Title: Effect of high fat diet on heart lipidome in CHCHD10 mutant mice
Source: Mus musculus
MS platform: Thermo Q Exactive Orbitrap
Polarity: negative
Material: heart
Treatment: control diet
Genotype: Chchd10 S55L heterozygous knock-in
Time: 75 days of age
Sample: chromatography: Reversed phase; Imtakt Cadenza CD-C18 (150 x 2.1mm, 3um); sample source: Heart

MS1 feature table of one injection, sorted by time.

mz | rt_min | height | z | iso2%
625.3356 | 6.67 | 7.4e4 | - | -
820.2705 | 6.67 | 5.7e4 | - | -
671.2675 | 6.69 | 1.6e5 | 1 | -
631.2604 | 6.69 | 6.6e4 | - | -
609.2776 | 6.69 | 6.2e4 | - | -
537.3204 | 6.71 | 9.2e4 | 1 | -
390.2685 | 6.73 | 6.2e5 | 1 | 4
550.3516 | 6.73 | 2.3e5 | 1 | -
526.3517 | 6.75 | 6.3e5 | 1 | 6
594.3408 | 6.75 | 8.7e4 | 1 | -
621.3351 | 6.77 | 3.8e5 | - | -
622.3358 | 6.77 | 3.3e5 | 1 | 5
504.3099 | 6.77 | 2.3e5 | 1 | -
571.3372 | 6.77 | 1.3e5 | 1 | -
690.3233 | 6.77 | 9.0e4 | 1 | -
494.3254 | 6.77 | 7.8e4 | 1 | -
544.3181 | 6.79 | 6.1e4 | 1 | 43
618.3783 | 6.81 | 5.5e4 | 1 | -
620.3573 | 6.85 | 6.0e4 | - | -
521.2614 | 6.89 | 4.7e5 | 1 | 5
572.2587 | 6.89 | 3.7e5 | 1 | 5
552.3675 | 6.89 | 3.2e5 | 1 | -
873.5747 | 6.89 | 1.9e5 | 1 | 14
566.2417 | 6.89 | 1.5e5 | 1 | -
556.2433 | 6.89 | 1.5e5 | 1 | -
494.2424 | 6.89 | 1.4e5 | 1 | 35
640.2466 | 6.89 | 1.3e5 | 1 | -
580.3624 | 6.89 | 1.3e5 | 1 | -
589.2502 | 6.89 | 1.1e5 | 1 | -
588.2327 | 6.89 | 7.7e4 | - | -
537.2353 | 6.89 | 5.4e4 | - | -
534.2612 | 6.91 | 1.5e5 | 1 | -
895.5568 | 6.91 | 1.3e5 | 1 | 15
520.2450 | 6.91 | 1.1e5 | - | -
579.2918 | 6.91 | 9.8e4 | 1 | -
634.2296 | 6.91 | 9.5e4 | 1 | -
562.2296 | 6.91 | 6.3e4 | 1 | 33
694.4307 | 6.91 | 6.2e4 | 1 | -
534.2817 | 7.03 | 1.5e5 | 1 | -
551.2725 | 7.03 | 6.3e4 | 1 | -
530.2868 | 7.05 | 6.2e5 | 1 | 6
438.3000 | 7.05 | 2.6e5 | 1 | -
547.2776 | 7.05 | 2.5e5 | 1 | 5
598.2745 | 7.05 | 2.0e5 | 1 | 5
520.2585 | 7.05 | 8.7e4 | - | -
666.2627 | 7.05 | 8.2e4 | 1 | -
582.2593 | 7.05 | 8.1e4 | 1 | -
560.2771 | 7.05 | 8.0e4 | 1 | -
592.2584 | 7.05 | 7.2e4 | 1 | -
546.2611 | 7.05 | 6.4e4 | - | -
615.2663 | 7.05 | 6.2e4 | 1 | -
602.2697 | 7.05 | 5.9e4 | 1 | -
309.2802 | 7.07 | 7.0e4 | 1 | -
492.3103 | 7.13 | 1.0e5 | 1 | -
271.2283 | 7.15 | 1.8e5 | 1 | -
508.3414 | 7.15 | 8.1e4 | 1 | -
636.3506 | 7.17 | 3.0e5 | 1 | 7
585.3529 | 7.17 | 1.5e5 | 1 | 7
704.3381 | 7.17 | 1.0e5 | 1 | 8
558.3344 | 7.17 | 7.4e4 | 1 | 32
620.3351 | 7.17 | 5.4e4 | - | -
464.3160 | 7.19 | 1.6e5 | 1 | -
550.3178 | 7.22 | 1.5e5 | 1 | -
523.2986 | 7.22 | 6.5e4 | - | -
594.3789 | 7.26 | 2.1e5 | 1 | 6
613.3370 | 7.26 | 2.1e5 | 1 | 8
437.2682 | 7.26 | 6.5e4 | 1 | -
626.3490 | 7.30 | 6.1e4 | 1 | -
789.3135 | 7.38 | 6.2e4 | - | -
721.3252 | 7.40 | 2.0e5 | - | -
576.3325 | 7.40 | 2.0e5 | 1 | -
654.3443 | 7.40 | 1.7e5 | - | -
549.3131 | 7.40 | 1.3e5 | - | -
788.2982 | 7.40 | 1.1e5 | - | -
834.2954 | 7.40 | 1.1e5 | - | -
711.2986 | 7.40 | 7.8e4 | - | -
766.3074 | 7.42 | 2.0e5 | - | -
781.2714 | 7.42 | 1.3e5 | 1 | -
652.3233 | 7.44 | 5.5e5 | - | -
698.3198 | 7.44 | 5.2e5 | 1 | -
608.3560 | 7.44 | 3.2e5 | 1 | -
626.3201 | 7.44 | 3.2e5 | 1 | 44
1176.6996 | 7.44 | 3.2e5 | 1 | -
720.3106 | 7.44 | 2.3e5 | - | -
1228.7041 | 7.44 | 2.3e5 | 1 | -
621.3368 | 7.44 | 2.2e5 | 1 | -
1211.6828 | 7.44 | 1.1e5 | - | -
1108.7154 | 7.46 | 6.7e5 | 1 | 20
716.2921 | 7.46 | 2.9e5 | 1 | 52
1175.6854 | 7.46 | 2.3e5 | - | -
1143.6947 | 7.46 | 2.2e5 | 1 | -
1221.6821 | 7.46 | 2.2e5 | 1 | -
714.2920 | 7.46 | 2.0e5 | - | -
612.3879 | 7.46 | 1.6e5 | - | -
1190.6416 | 7.46 | 1.4e5 | 1 | -
513.3373 | 7.46 | 1.1e5 | - | -
834.5309 | 7.46 | 6.2e4 | - | -
612.3514 | 7.48 | 6.5e5 | 1 | -
1081.6964 | 7.48 | 4.1e5 | 1 | 56
1149.6846 | 7.48 | 2.2e5 | 1 | 56
